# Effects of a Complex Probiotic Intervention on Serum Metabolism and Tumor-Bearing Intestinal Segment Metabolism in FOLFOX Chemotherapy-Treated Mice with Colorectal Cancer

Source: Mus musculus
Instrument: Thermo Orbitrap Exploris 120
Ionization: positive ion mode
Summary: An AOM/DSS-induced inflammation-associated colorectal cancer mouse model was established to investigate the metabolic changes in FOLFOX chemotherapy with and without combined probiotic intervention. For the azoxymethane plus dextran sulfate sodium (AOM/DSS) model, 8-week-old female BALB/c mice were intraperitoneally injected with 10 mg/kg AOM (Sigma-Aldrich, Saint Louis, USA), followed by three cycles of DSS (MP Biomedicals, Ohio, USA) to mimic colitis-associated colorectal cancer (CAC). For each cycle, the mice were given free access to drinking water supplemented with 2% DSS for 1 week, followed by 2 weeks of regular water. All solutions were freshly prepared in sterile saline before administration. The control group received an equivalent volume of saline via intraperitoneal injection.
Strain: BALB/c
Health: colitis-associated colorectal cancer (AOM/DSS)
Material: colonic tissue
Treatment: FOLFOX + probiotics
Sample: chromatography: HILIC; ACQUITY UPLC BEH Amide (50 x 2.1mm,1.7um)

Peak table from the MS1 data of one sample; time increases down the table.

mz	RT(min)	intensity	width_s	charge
240.120	2.73	3.4e6	3	-
435.270	2.73	2.6e6	3	-
159.065	2.73	2.0e6	3	-
158.012	2.73	1.4e6	9	-
345.250	2.73	1.2e6	4	1
321.238	2.73	1.1e6	3	-
254.031	2.73	1.1e6	5	-
256.094	2.73	9.9e5	3	-
300.129	2.73	5.6e5	3	-
395.229	2.73	4.6e5	3	-
261.039	2.73	3.9e5	4	-
316.106	2.73	3.7e5	3	-
267.145	2.73	3.3e5	3	-
206.077	2.73	3.1e5	10	-
235.023	2.73	3.0e5	5	-
248.180	2.73	3.0e5	5	-
222.055	2.73	2.8e5	5	-
247.042	2.73	2.7e5	3	-
307.062	2.73	2.7e5	5	-
221.092	2.73	2.6e5	5	-
70.065	2.74	3.0e6	4	-
175.108	2.74	1.4e6	3	-
166.051	2.74	1.3e6	9	1
85.028	2.74	9.9e5	4	-
184.003	2.74	6.7e5	9	-
161.071	2.74	5.1e5	5	-
168.025	2.74	5.1e5	9	-
286.108	2.74	4.6e5	4	-
263.061	2.74	4.4e5	3	-
461.254	2.74	3.7e5	5	-
257.006	2.74	3.2e5	4	-
298.116	2.74	3.0e5	3	-
397.079	2.74	3.0e5	4	-
142.035	2.75	2.0e6	9	1
189.123	2.75	2.0e6	3	-
199.001	2.75	1.1e6	10	-
173.071	2.75	6.8e5	7	-
263.074	2.75	6.3e5	5	-
199.999	2.75	6.0e5	10	-
98.975	2.75	5.1e5	8	-
269.113	2.75	4.6e5	3	-
245.150	2.75	3.2e5	5	-
220.108	2.75	3.0e5	11	-
148.060	2.75	3.0e5	3	-
228.098	2.75	2.6e5	7	-
175.119	2.76	2.6e6	7	-
247.176	2.76	2.5e6	5	-
127.098	2.76	2.5e6	9	1
124.024	2.76	2.0e6	9	1
200.023	2.76	9.8e5	8	-
184.045	2.76	7.9e5	7	-
145.108	2.76	7.1e5	5	-
241.050	2.76	5.9e5	4	-
190.097	2.76	5.1e5	6	-
200.996	2.76	4.9e5	9	-
89.071	2.76	4.5e5	7	-
225.072	2.76	3.5e5	5	-
103.123	2.76	2.9e5	6	-
163.050	2.76	2.8e5	10	-
104.992	2.76	2.7e5	6	-
99.092	2.77	3.0e6	15	1
215.139	2.77	2.9e6	3	1
168.090	2.77	2.0e6	3	-
331.234	2.77	1.9e6	3	1
116.070	2.77	1.5e6	5	1
189.018	2.77	1.3e6	10	-
205.118	2.77	1.1e6	5	1
525.102	2.77	1.1e6	3	-
84.044	2.77	9.2e5	4	-
112.050	2.77	7.1e5	13	-
142.134	2.77	6.6e5	11	-
89.107	2.77	5.5e5	12	-
117.102	2.77	5.4e5	11	-
145.049	2.77	4.7e5	4	-
136.061	2.77	3.8e5	9	-
345.224	2.77	3.4e5	4	-
359.240	2.77	3.1e5	5	-
111.055	2.77	2.9e5	13	-
125.107	2.77	2.6e5	16	-
88.087	2.77	2.6e5	14	-
171.076	2.79	6.8e5	5	-
237.098	2.79	5.8e5	5	-
582.546	2.79	5.4e5	6	1
271.086	2.79	4.9e5	3	-
512.050	2.79	4.1e5	6	-
275.073	2.79	3.2e5	4	-
342.156	2.79	3.1e5	5	-
156.077	2.79	2.9e5	9	-
645.555	2.79	2.6e5	4	-
246.133	2.80	2.2e6	3	-
332.517	2.80	3.7e5	6	-
708.561	2.80	2.9e5	5	-
1018.150	2.81	3.4e6	3	1
768.121	2.81	2.4e6	3	1
893.136	2.81	2.1e6	3	1
260.160	2.81	2.1e6	7	1
697.101	2.81	2.0e6	3	2
127.021	2.81	1.8e6	4	-
830.628	2.81	1.8e6	3	1
1143.165	2.81	1.8e6	3	1
822.115	2.81	1.6e6	3	1
108.011	2.81	1.5e6	4	-
228.109	2.81	1.4e6	4	-
246.145	2.81	1.4e6	4	1
148.004	2.81	1.3e6	10	-
884.622	2.81	1.2e6	3	1
955.643	2.81	1.0e6	3	1
831.129	2.81	9.0e5	3	2
643.107	2.81	7.9e5	3	-
1080.657	2.81	7.9e5	3	2
127.019	2.81	7.2e5	4	-
630.073	2.81	7.1e5	3	-
947.129	2.81	7.0e5	3	1
822.616	2.81	6.7e5	3	2
768.622	2.81	6.7e5	3	1
893.636	2.81	6.6e5	3	1
393.077	2.81	6.6e5	3	-
1009.637	2.81	6.6e5	3	1
700.573	2.81	6.0e5	5	1
688.587	2.81	5.6e5	3	-
505.058	2.81	5.5e5	3	-
163.978	2.81	5.3e5	9	-
885.124	2.81	5.3e5	3	1
705.614	2.81	5.1e5	3	1
956.144	2.81	5.1e5	3	2
813.602	2.81	4.9e5	3	1
755.088	2.81	4.3e5	3	-
1019.649	2.81	3.9e5	3	-
1010.137	2.81	3.7e5	3	2
1144.664	2.81	3.7e5	3	-
187.036	2.81	3.3e5	4	-
83.455	2.81	3.1e5	3	-
1072.143	2.81	2.6e5	3	-
699.573	2.82	5.9e5	5	2
276.180	2.82	4.3e5	3	-
242.150	2.82	4.3e5	3	-
638.065	2.82	3.9e5	5	2
243.134	2.82	3.9e5	3	-
322.106	2.82	3.5e5	3	-
762.080	2.82	3.5e5	5	-
887.091	2.82	2.7e5	3	2
274.165	2.83	3.0e6	3	1
168.044	2.83	2.2e6	3	-
270.010	2.83	8.9e5	7	-
574.557	2.83	8.3e5	6	2
207.080	2.83	7.3e5	3	-
269.113	2.83	5.3e5	3	-
637.066	2.83	4.5e5	5	2
707.562	2.83	4.3e5	5	-
645.054	2.83	4.1e5	5	1
207.028	2.83	3.5e5	8	-
763.078	2.83	2.9e5	5	-
183.043	2.83	2.8e5	4	-
387.036	2.84	3.3e6	7	2
127.123	2.84	1.9e6	8	1
395.024	2.84	1.7e6	7	2
331.234	2.84	1.6e6	7	-
388.034	2.84	1.5e6	7	2
246.022	2.84	1.2e6	11	-
230.044	2.84	1.2e6	9	-
314.032	2.84	1.1e6	9	-
304.198	2.84	1.0e6	4	-
294.090	2.84	9.8e5	3	-
84.081	2.84	8.4e5	11	-
520.039	2.84	5.8e5	6	1
575.556	2.84	5.2e5	6	2
396.023	2.84	4.9e5	7	-
131.094	2.84	4.9e5	12	-
160.097	2.84	4.8e5	9	-
457.532	2.84	4.7e5	6	-
626.314	2.84	4.4e5	4	1
400.016	2.84	4.2e5	7	-
524.036	2.84	2.6e5	3	-
413.997	2.85	1.8e6	9	1
773.076	2.85	1.6e6	7	1
204.995	2.85	1.5e6	11	-
523.048	2.85	1.5e6	9	1
148.097	2.85	1.4e6	5	-
398.020	2.85	1.4e6	8	-
325.162	2.85	1.1e6	4	1
330.010	2.85	1.1e6	9	-
276.101	2.85	7.9e5	3	-
868.174	2.85	6.9e5	3	-
273.006	2.85	5.7e5	6	-
361.244	2.85	4.4e5	4	-
789.047	2.85	4.1e5	4	-
710.564	2.85	3.2e5	5	1
898.083	2.85	3.0e5	4	1
718.551	2.85	2.7e5	3	-
618.145	2.86	1.8e6	3	1
743.159	2.86	1.4e6	3	-
114.066	2.86	1.2e6	16	-
288.983	2.86	7.0e5	7	-
331.197	2.86	5.6e5	3	-
314.137	2.86	4.1e5	3	-
649.054	2.86	3.8e5	4	-
143.118	2.86	3.6e5	4	-
745.156	2.86	3.4e5	3	-
147.113	2.86	3.2e5	8	-
656.044	2.86	2.9e5	3	-
